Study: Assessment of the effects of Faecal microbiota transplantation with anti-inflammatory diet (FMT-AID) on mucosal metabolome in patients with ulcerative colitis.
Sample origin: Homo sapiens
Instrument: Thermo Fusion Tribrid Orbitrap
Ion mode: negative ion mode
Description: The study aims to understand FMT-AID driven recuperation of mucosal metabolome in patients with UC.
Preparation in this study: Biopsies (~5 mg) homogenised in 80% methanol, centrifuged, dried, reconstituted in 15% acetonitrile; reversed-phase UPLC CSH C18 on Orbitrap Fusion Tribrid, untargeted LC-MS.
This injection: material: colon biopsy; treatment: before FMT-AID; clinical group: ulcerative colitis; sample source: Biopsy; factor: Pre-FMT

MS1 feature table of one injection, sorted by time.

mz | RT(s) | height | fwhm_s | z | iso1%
317.1009 | 189 | 5.2e3 | 16 | - | -
152.9957 | 189 | 5.1e3 | 9 | - | -
194.9058 | 191 | 2.2e4 | 37 | - | -
677.0911 | 191 | 2.1e4 | 16 | - | -
361.0909 | 191 | 1.8e4 | 14 | - | -
711.0707 | 191 | 1.7e4 | 14 | - | -
611.1743 | 191 | 1.3e4 | 11 | - | -
630.1188 | 191 | 1.0e4 | 7 | - | -
177.0211 | 191 | 7.4e3 | 87 | - | -
184.8897 | 191 | 6.5e3 | 18 | - | -
146.0457 | 191 | 5.7e3 | 32 | - | -
75.0097 | 191 | 5.7e3 | 7 | - | -
127.0035 | 191 | 4.7e3 | 7 | - | -
664.0567 | 193 | 8.4e4 | 14 | 1 | 27
655.1091 | 193 | 7.2e4 | 16 | 1 | 23
173.5382 | 193 | 7.1e4 | 7 | - | -
67.9049 | 193 | 6.4e4 | 16 | - | -
649.0920 | 193 | 6.3e4 | 16 | 1 | 24
306.0767 | 193 | 3.6e4 | 16 | - | -
671.0740 | 193 | 2.5e4 | 16 | 1 | 29
67.9055 | 193 | 1.9e4 | 16 | - | -
709.1111 | 193 | 1.6e4 | 12 | - | -
199.0725 | 193 | 1.3e4 | 14 | - | -
68.0164 | 193 | 1.3e4 | 14 | - | -
339.9923 | 193 | 1.2e4 | 67 | - | -
237.0916 | 193 | 1.2e4 | 11 | - | -
237.9304 | 193 | 1.2e4 | 73 | - | -
190.8883 | 193 | 1.1e4 | 119 | - | -
100.0038 | 193 | 1.0e4 | 210 | - | -
338.0666 | 193 | 1.0e4 | 12 | - | -
617.1080 | 193 | 1.0e4 | 25 | - | -
156.0301 | 193 | 8.7e3 | 167 | - | -
70.3474 | 193 | 8.3e3 | 11 | - | -
169.0505 | 193 | 7.3e3 | 21 | - | -
280.9386 | 193 | 6.1e3 | 28 | - | -
91.0018 | 194 | 3.4e4 | 28 | - | -
91.0136 | 194 | 1.9e4 | 19 | - | -
732.0441 | 194 | 1.3e4 | 16 | 1 | 51
611.1156 | 194 | 1.3e4 | 14 | - | -
304.0676 | 194 | 1.2e4 | 23 | - | -
237.9166 | 194 | 8.7e3 | 18 | - | -
159.1026 | 194 | 7.6e3 | 25 | - | -
667.0654 | 194 | 7.5e3 | 11 | - | -
433.8717 | 194 | 6.9e3 | 28 | - | -
286.0571 | 194 | 6.0e3 | 12 | - | -
218.0671 | 196 | 1.3e4 | 19 | - | -
187.8888 | 196 | 8.6e3 | 69 | - | -
89.0264 | 196 | 6.6e3 | 30 | - | -
159.0298 | 196 | 6.6e3 | 16 | - | -
307.0339 | 198 | 1.1e4 | 103 | - | -
599.0975 | 198 | 1.0e4 | 62 | - | -
404.1788 | 200 | 1.7e4 | 16 | - | -
90.9966 | 200 | 1.1e4 | 41 | - | -
440.9615 | 200 | 6.6e3 | 27 | - | -
264.1372 | 201 | 3.5e4 | 12 | - | -
91.0127 | 201 | 2.7e4 | 16 | - | -
211.0612 | 201 | 7.6e3 | 115 | - | -
267.0810 | 203 | 4.3e4 | 12 | - | -
349.0555 | 203 | 9.2e3 | 12 | - | -
267.0822 | 205 | 7.9e4 | 11 | - | -
267.0630 | 205 | 2.5e4 | 20 | - | -
267.0874 | 205 | 1.5e4 | 12 | - | -
400.0205 | 205 | 1.1e4 | 16 | - | -
268.2364 | 205 | 9.8e3 | 11 | - | -
265.9185 | 205 | 9.6e3 | 12 | - | -
630.1322 | 205 | 9.2e3 | 12 | - | -
611.1820 | 205 | 8.6e3 | 19 | - | -
379.0874 | 205 | 8.5e3 | 9 | - | -
687.0942 | 205 | 7.7e3 | 9 | - | -
393.0198 | 205 | 7.5e3 | 21 | - | -
365.0715 | 205 | 7.3e3 | 9 | - | -
326.0566 | 207 | 1.0e5 | 12 | 1 | 14
365.0410 | 207 | 9.2e4 | 12 | 1 | 10
365.0505 | 207 | 6.8e4 | 16 | 1 | 10
385.0095 | 207 | 6.1e4 | 12 | - | -
313.0791 | 207 | 4.5e4 | 12 | - | -
325.0323 | 207 | 3.9e4 | 18 | - | -
596.1712 | 207 | 3.8e4 | 11 | - | -
318.0613 | 207 | 3.3e4 | 16 | - | -
572.1473 | 207 | 2.9e4 | 11 | - | -
625.1239 | 207 | 2.9e4 | 11 | 1 | 27
357.1053 | 207 | 2.8e4 | 14 | - | -
343.0897 | 207 | 2.7e4 | 12 | - | -
619.1068 | 207 | 2.6e4 | 11 | - | -
615.1210 | 207 | 2.6e4 | 12 | - | -
571.1313 | 207 | 2.4e4 | 11 | - | -
219.0776 | 207 | 2.3e4 | 27 | - | -
588.0656 | 207 | 2.3e4 | 9 | - | -
803.2361 | 207 | 2.3e4 | 7 | - | -
345.0802 | 207 | 2.1e4 | 20 | - | -
283.0819 | 207 | 2.0e4 | 12 | - | -
66.7682 | 207 | 2.0e4 | 14 | - | -
406.9915 | 207 | 1.9e4 | 16 | - | -
380.0521 | 207 | 1.8e4 | 18 | - | -
586.1422 | 207 | 1.6e4 | 11 | - | -
618.1906 | 207 | 1.4e4 | 14 | - | -
327.0294 | 207 | 1.4e4 | 14 | - | -
336.0584 | 207 | 1.3e4 | 12 | - | -
90.9950 | 207 | 1.3e4 | 37 | - | -
387.0322 | 207 | 1.3e4 | 16 | - | -
610.1252 | 207 | 1.0e4 | 12 | - | -
337.0654 | 207 | 1.0e4 | 16 | - | -
66.7688 | 207 | 9.8e3 | 12 | - | -
598.1508 | 207 | 8.6e3 | 7 | - | -
416.9998 | 207 | 8.5e3 | 9 | - | -
293.0701 | 207 | 8.2e3 | 12 | - | -
331.0664 | 207 | 7.0e3 | 7 | - | -
480.0300 | 207 | 6.0e3 | 9 | - | -
267.0651 | 209 | 7.5e4 | 14 | - | -
366.9988 | 209 | 3.8e4 | 14 | - | -
461.9786 | 209 | 3.0e4 | 18 | - | -
479.9836 | 209 | 2.9e4 | 18 | - | -
387.0230 | 209 | 2.9e4 | 18 | - | -
471.0360 | 209 | 1.8e4 | 20 | - | -
410.0007 | 209 | 1.2e4 | 12 | - | -
267.0325 | 209 | 1.1e4 | 11 | - | -
401.9673 | 209 | 1.0e4 | 21 | - | -
351.0349 | 209 | 9.2e3 | 11 | - | -
199.0976 | 209 | 6.9e3 | 18 | - | -
383.1145 | 210 | 4.8e4 | 9 | - | -
267.0250 | 210 | 4.1e4 | 14 | - | -
240.0515 | 210 | 1.7e4 | 48 | - | -
98.0246 | 210 | 1.5e4 | 371 | - | -
501.9656 | 210 | 1.0e4 | 37 | - | -
541.9540 | 210 | 9.5e3 | 14 | - | -
304.0342 | 212 | 4.3e4 | 21 | 2 | 23
448.0769 | 212 | 4.8e3 | 7 | - | -
173.5395 | 214 | 3.4e4 | 23 | - | -
609.0756 | 214 | 1.9e4 | 18 | - | -
160.0437 | 214 | 1.3e4 | 20 | - | -
372.9740 | 214 | 1.0e4 | 55 | - | -
199.0013 | 214 | 7.8e3 | 25 | - | -
375.8782 | 214 | 7.8e3 | 18 | - | -
292.1404 | 214 | 7.5e3 | 23 | - | -
290.1248 | 214 | 7.3e3 | 9 | - | -
188.8876 | 214 | 6.5e3 | 14 | - | -
91.0131 | 216 | 3.8e4 | 25 | - | -
404.0150 | 216 | 2.3e4 | 57 | - | -
418.0301 | 216 | 1.5e4 | 51 | - | -
489.2317 | 216 | 1.2e4 | 9 | - | -
89.0337 | 216 | 1.1e4 | 41 | - | -
376.0865 | 216 | 1.0e4 | 20 | - | -
547.1201 | 216 | 1.0e4 | 7 | - | -
227.0675 | 216 | 1.0e4 | 9 | - | -
263.0442 | 216 | 9.1e3 | 7 | - | -
290.0632 | 216 | 8.2e3 | 9 | - | -
119.9468 | 216 | 7.5e3 | 12 | - | -
116.9426 | 216 | 7.3e3 | 30 | - | -
430.9924 | 216 | 6.7e3 | 16 | - | -
415.0276 | 216 | 6.5e3 | 27 | - | -
240.9029 | 216 | 6.1e3 | 20 | - | -
169.0505 | 216 | 6.1e3 | 20 | - | -
155.0713 | 216 | 5.3e3 | 27 | - | -
91.0050 | 217 | 4.4e4 | 18 | - | -
273.0730 | 217 | 2.8e4 | 12 | - | -
236.9296 | 217 | 2.1e4 | 112 | - | -
418.9796 | 217 | 1.8e4 | 53 | - | -
419.9881 | 217 | 1.6e4 | 46 | - | -
410.0318 | 217 | 1.6e4 | 64 | - | -
316.9480 | 217 | 1.3e4 | 18 | - | -
101.9407 | 217 | 1.2e4 | 89 | - | -
579.0274 | 217 | 1.1e4 | 112 | - | -
232.9149 | 217 | 8.3e3 | 20 | - | -
356.8308 | 217 | 8.1e3 | 14 | - | -
369.8610 | 217 | 7.7e3 | 14 | - | -
187.8887 | 217 | 6.3e3 | 18 | - | -
364.0267 | 217 | 5.9e3 | 18 | - | -
170.9414 | 217 | 5.2e3 | 14 | - | -
248.9606 | 219 | 3.9e4 | 23 | - | -
391.0162 | 219 | 2.7e4 | 27 | - | -
378.9185 | 219 | 1.6e4 | 20 | - | -
425.9970 | 219 | 1.2e4 | 53 | - | -
211.0014 | 219 | 1.0e4 | 64 | - | -
232.9445 | 219 | 8.1e3 | 11 | - | -
254.9172 | 219 | 7.6e3 | 9 | - | -
568.3101 | 219 | 7.6e3 | 12 | - | -
322.8869 | 219 | 7.5e3 | 18 | - | -
440.8890 | 219 | 6.6e3 | 14 | - | -
240.8709 | 219 | 6.6e3 | 14 | - | -
403.8785 | 219 | 5.9e3 | 9 | - | -
225.1133 | 219 | 5.5e3 | 11 | - | -
320.0513 | 219 | 5.4e3 | 18 | - | -
363.0349 | 221 | 3.0e4 | 39 | - | -
305.0182 | 221 | 2.7e4 | 85 | - | -
162.9337 | 221 | 9.5e3 | 43 | - | -
348.0372 | 221 | 8.6e3 | 67 | - | -
440.9613 | 221 | 7.8e3 | 20 | - | -
112.0038 | 221 | 7.2e3 | 74 | - | -
143.9350 | 221 | 7.0e3 | 18 | - | -
359.8713 | 221 | 6.7e3 | 9 | - | -
112.9721 | 221 | 6.0e3 | 11 | - | -
102.9486 | 221 | 5.4e3 | 18 | - | -
145.0505 | 223 | 7.5e4 | 23 | - | -
310.9312 | 223 | 4.5e4 | 23 | - | -
237.0882 | 223 | 2.9e4 | 18 | - | -
104.9537 | 223 | 1.2e4 | 20 | - | -
243.9471 | 223 | 8.3e3 | 18 | - | -
142.9288 | 223 | 7.6e3 | 21 | - | -
186.9037 | 223 | 7.5e3 | 16 | - | -
238.9970 | 223 | 7.3e3 | 34 | - | -
296.9843 | 223 | 6.5e3 | 20 | - | -
135.9019 | 223 | 5.6e3 | 20 | - | -
378.0978 | 225 | 3.4e4 | 11 | - | -
260.0237 | 225 | 2.3e4 | 25 | - | -
349.0443 | 225 | 1.1e4 | 85 | - | -
183.0663 | 225 | 6.4e3 | 39 | - | -
266.0897 | 226 | 9.3e4 | 12 | - | -
325.0726 | 226 | 6.2e4 | 12 | - | -
237.0916 | 226 | 6.0e4 | 16 | - | -
411.0122 | 226 | 5.5e4 | 12 | - | -
356.1214 | 226 | 5.1e4 | 12 | - | -
313.0925 | 226 | 4.3e4 | 12 | - | -
91.0133 | 226 | 3.3e4 | 11 | - | -
342.1057 | 226 | 3.2e4 | 12 | - | -
380.0825 | 226 | 2.2e4 | 11 | - | -
379.0567 | 226 | 1.6e4 | 34 | - | -
460.9946 | 226 | 1.4e4 | 11 | - | -
384.0255 | 226 | 1.4e4 | 11 | - | -
366.0148 | 226 | 1.4e4 | 12 | - | -
602.1581 | 226 | 1.4e4 | 9 | - | -
364.0665 | 226 | 1.3e4 | 12 | - | -
478.9995 | 226 | 1.3e4 | 12 | - | -
384.0329 | 226 | 1.2e4 | 23 | - | -
303.0635 | 226 | 1.1e4 | 9 | - | -
166.9243 | 226 | 9.5e3 | 20 | - | -
158.8930 | 226 | 7.2e3 | 18 | - | -
286.9085 | 226 | 6.8e3 | 20 | - | -
400.9834 | 226 | 6.7e3 | 9 | - | -
201.1132 | 226 | 6.4e3 | 21 | - | -
534.1705 | 228 | 9.3e4 | 11 | 1 | 20
429.1265 | 228 | 9.2e4 | 9 | - | -
317.0993 | 228 | 2.3e4 | 11 | - | -
160.0614 | 228 | 1.1e4 | 9 | - | -
228.9603 | 228 | 8.2e3 | 11 | - | -
533.0064 | 230 | 1.3e4 | 46 | - | -
192.0336 | 230 | 9.1e3 | 11 | - | -
187.1088 | 230 | 7.0e3 | 25 | - | -
173.1183 | 230 | 5.6e3 | 11 | - | -
199.0976 | 230 | 5.5e3 | 14 | - | -
453.0757 | 232 | 6.2e4 | 23 | 1 | 17
652.1717 | 232 | 3.8e4 | 9 | - | -
465.0191 | 232 | 3.4e4 | 19 | - | -
147.0662 | 232 | 2.3e4 | 23 | - | -
404.0518 | 232 | 1.5e4 | 20 | - | -
267.0235 | 233 | 6.8e4 | 11 | - | -
182.0458 | 233 | 5.3e4 | 12 | - | -
625.1240 | 233 | 5.0e4 | 14 | 1 | 19
615.1210 | 233 | 2.5e4 | 16 | - | -
415.0044 | 233 | 2.3e4 | 18 | - | -
410.0007 | 233 | 1.3e4 | 16 | - | -
327.0293 | 233 | 1.2e4 | 20 | - | -
489.2317 | 233 | 1.0e4 | 9 | - | -
656.0536 | 233 | 7.8e3 | 7 | - | -
693.1116 | 233 | 6.8e3 | 11 | - | -
372.1162 | 233 | 6.1e3 | 11 | - | -
365.0505 | 235 | 7.5e4 | 16 | 1 | 11
366.9988 | 235 | 7.4e4 | 11 | - | -
313.0791 | 235 | 6.7e4 | 14 | 1 | 14
571.1311 | 235 | 5.7e4 | 11 | - | -
619.1071 | 235 | 5.4e4 | 11 | 1 | 20
825.2182 | 235 | 4.2e4 | 9 | 1 | 34
343.0898 | 235 | 2.9e4 | 14 | - | -
66.7682 | 235 | 2.7e4 | 16 | - | -
598.1505 | 235 | 2.5e4 | 11 | - | -
630.1321 | 235 | 2.1e4 | 16 | - | -
635.0797 | 235 | 2.1e4 | 9 | - | -
591.1098 | 235 | 1.9e4 | 16 | - | -
66.7688 | 235 | 1.7e4 | 12 | - | -
687.0945 | 235 | 1.4e4 | 12 | - | -
357.0433 | 235 | 1.3e4 | 16 | - | -
267.5536 | 235 | 1.3e4 | 11 | - | -
653.0904 | 235 | 1.2e4 | 7 | - | -
351.0349 | 235 | 1.2e4 | 18 | - | -
349.0554 | 235 | 1.1e4 | 11 | - | -
581.1601 | 235 | 1.1e4 | 7 | - | -
293.0704 | 235 | 1.1e4 | 14 | - | -
618.1905 | 235 | 1.1e4 | 11 | - | -
525.1834 | 235 | 9.6e3 | 9 | - | -
383.0425 | 235 | 9.5e3 | 11 | - | -
381.0663 | 235 | 9.3e3 | 11 | - | -
451.1207 | 235 | 9.2e3 | 14 | - | -
593.1135 | 235 | 7.6e3 | 9 | - | -
355.0895 | 235 | 6.6e3 | 7 | - | -
818.2469 | 237 | 9.9e4 | 7 | 1 | 34
627.0863 | 237 | 9.8e4 | 14 | 1 | 21
385.0094 | 237 | 9.3e4 | 14 | - | -
135.0310 | 237 | 9.2e4 | 11 | - | -
572.1473 | 237 | 8.9e4 | 12 | 1 | 24
267.1211 | 237 | 8.8e4 | 12 | - | -
267.0258 | 237 | 7.6e4 | 14 | - | -
611.1820 | 237 | 4.5e4 | 11 | - | -
588.0657 | 237 | 4.5e4 | 11 | 1 | 27
357.1053 | 237 | 4.3e4 | 14 | - | -
586.1422 | 237 | 4.3e4 | 11 | 1 | 23
283.0818 | 237 | 4.2e4 | 12 | - | -
265.9149 | 237 | 2.8e4 | 9 | - | -
268.2400 | 237 | 2.7e4 | 9 | - | -
565.1763 | 237 | 2.7e4 | 9 | - | -
633.1209 | 237 | 2.5e4 | 9 | 1 | 61
400.0203 | 237 | 2.1e4 | 12 | - | -
380.0522 | 237 | 2.0e4 | 16 | 1 | 38
840.2297 | 237 | 2.0e4 | 7 | - | -
267.0907 | 237 | 1.9e4 | 21 | - | -
573.1282 | 237 | 1.7e4 | 11 | - | -
613.1614 | 237 | 1.7e4 | 7 | - | -
150.0420 | 237 | 1.6e4 | 11 | - | -
668.1013 | 237 | 9.3e3 | 7 | - | -
87.0450 | 239 | 9.7e4 | 9 | - | -
428.0883 | 239 | 7.2e4 | 12 | 1 | 19
173.5392 | 239 | 6.5e4 | 9 | 2 | 11
313.0395 | 239 | 5.4e4 | 11 | - | -
113.0242 | 239 | 4.8e4 | 364 | - | -
414.1268 | 239 | 4.7e4 | 9 | - | -
318.0612 | 239 | 4.6e4 | 16 | - | -
421.0978 | 239 | 4.4e4 | 9 | - | -
548.1038 | 239 | 3.9e4 | 7 | - | -
267.0604 | 239 | 2.3e4 | 12 | - | -
265.9193 | 239 | 2.0e4 | 11 | - | -
268.2355 | 239 | 1.9e4 | 11 | - | -
230.9603 | 239 | 1.7e4 | 7 | - | -
614.1370 | 239 | 1.6e4 | 14 | - | -
267.1050 | 239 | 1.2e4 | 14 | - | -
601.1532 | 239 | 1.2e4 | 9 | - | -
302.1357 | 239 | 1.1e4 | 14 | - | -
331.0664 | 239 | 1.0e4 | 9 | - | -
173.0088 | 239 | 9.4e3 | 71 | - | -
282.0314 | 239 | 9.0e3 | 7 | - | -
369.5900 | 239 | 8.7e3 | 14 | - | -
637.0803 | 239 | 6.2e3 | 7 | - | -
199.0224 | 240 | 7.7e4 | 14 | - | -
235.0824 | 240 | 4.0e4 | 14 | - | -
345.0802 | 240 | 3.7e4 | 14 | - | -
412.0425 | 240 | 2.7e4 | 18 | - | -
214.9874 | 240 | 2.5e4 | 16 | - | -
427.0068 | 240 | 2.3e4 | 18 | - | -
352.0513 | 240 | 2.0e4 | 21 | - | -
412.9984 | 240 | 1.9e4 | 23 | - | -
275.9573 | 240 | 1.9e4 | 14 | - | -
640.1350 | 240 | 1.5e4 | 12 | - | -
380.0604 | 240 | 1.4e4 | 23 | - | -
153.0181 | 240 | 1.3e4 | 37 | - | -
336.0583 | 240 | 1.3e4 | 21 | - | -
452.0274 | 240 | 1.1e4 | 7 | - | -
387.0323 | 240 | 1.1e4 | 18 | - | -
379.0874 | 240 | 1.0e4 | 14 | - | -
740.1876 | 240 | 8.6e3 | 12 | - | -
163.0611 | 242 | 2.2e4 | 9 | - | -
418.0596 | 242 | 2.0e4 | 9 | - | -
221.0045 | 242 | 2.0e4 | 14 | - | -
204.0700 | 242 | 1.3e4 | 11 | - | -
401.9670 | 242 | 1.1e4 | 18 | - | -
282.9749 | 242 | 9.4e3 | 11 | - | -
116.0174 | 242 | 8.9e3 | 20 | - | -
456.5550 | 244 | 1.7e4 | 18 | - | -
447.1193 | 244 | 1.7e4 | 11 | - | -
321.0497 | 244 | 1.6e4 | 37 | - | -
154.9750 | 244 | 1.5e4 | 16 | - | -
251.1038 | 244 | 9.3e3 | 7 | - | -
70.0296 | 244 | 9.2e3 | 18 | - | -
208.9326 | 244 | 8.4e3 | 14 | - | -
268.1305 | 244 | 6.4e3 | 12 | - | -
91.0130 | 246 | 4.6e4 | 9 | - | -
261.9783 | 246 | 4.3e4 | 11 | - | -
218.0493 | 246 | 3.6e4 | 11 | - | -
197.0585 | 246 | 3.2e4 | 57 | - | -
228.9967 | 246 | 3.1e4 | 93 | - | -
373.1003 | 246 | 1.8e4 | 7 | - | -
472.2528 | 246 | 1.8e4 | 14 | - | -
355.2353 | 246 | 1.6e4 | 12 | - | -
189.0670 | 246 | 1.6e4 | 14 | - | -
414.0435 | 246 | 1.5e4 | 20 | - | -
384.0329 | 246 | 1.3e4 | 32 | - | -
105.0192 | 246 | 1.2e4 | 66 | - | -
216.9811 | 246 | 9.8e3 | 11 | - | -
412.2567 | 246 | 9.5e3 | 14 | - | -
202.0722 | 246 | 7.9e3 | 59 | - | -
240.0515 | 246 | 7.7e3 | 16 | - | -
221.0820 | 246 | 7.3e3 | 39 | - | -
434.0722 | 246 | 7.1e3 | 34 | - | -
343.1625 | 246 | 6.2e3 | 11 | - | -
91.0990 | 246 | 6.1e3 | 43 | - | -
207.0775 | 248 | 7.0e4 | 9 | - | -
275.0651 | 248 | 4.2e4 | 9 | - | -
190.0510 | 248 | 3.9e4 | 9 | - | -
164.9474 | 248 | 3.8e4 | 194 | - | -
227.9949 | 248 | 2.7e4 | 20 | - | -
497.1139 | 248 | 2.4e4 | 7 | - | -
260.9164 | 248 | 1.6e4 | 16 | - | -
89.0336 | 248 | 1.5e4 | 30 | - | -
226.9276 | 248 | 1.1e4 | 151 | - | -
205.9327 | 248 | 9.7e3 | 16 | - | -
419.9879 | 248 | 9.5e3 | 12 | - | -
159.8938 | 248 | 9.3e3 | 130 | - | -
197.9024 | 248 | 8.8e3 | 16 | - | -
289.9371 | 248 | 7.9e3 | 18 | - | -
465.1741 | 248 | 7.7e3 | 14 | - | -
200.0564 | 248 | 7.0e3 | 25 | - | -
240.9030 | 248 | 6.0e3 | 14 | - | -
251.0787 | 249 | 4.5e4 | 11 | - | -
315.0836 | 249 | 2.9e4 | 9 | - | -
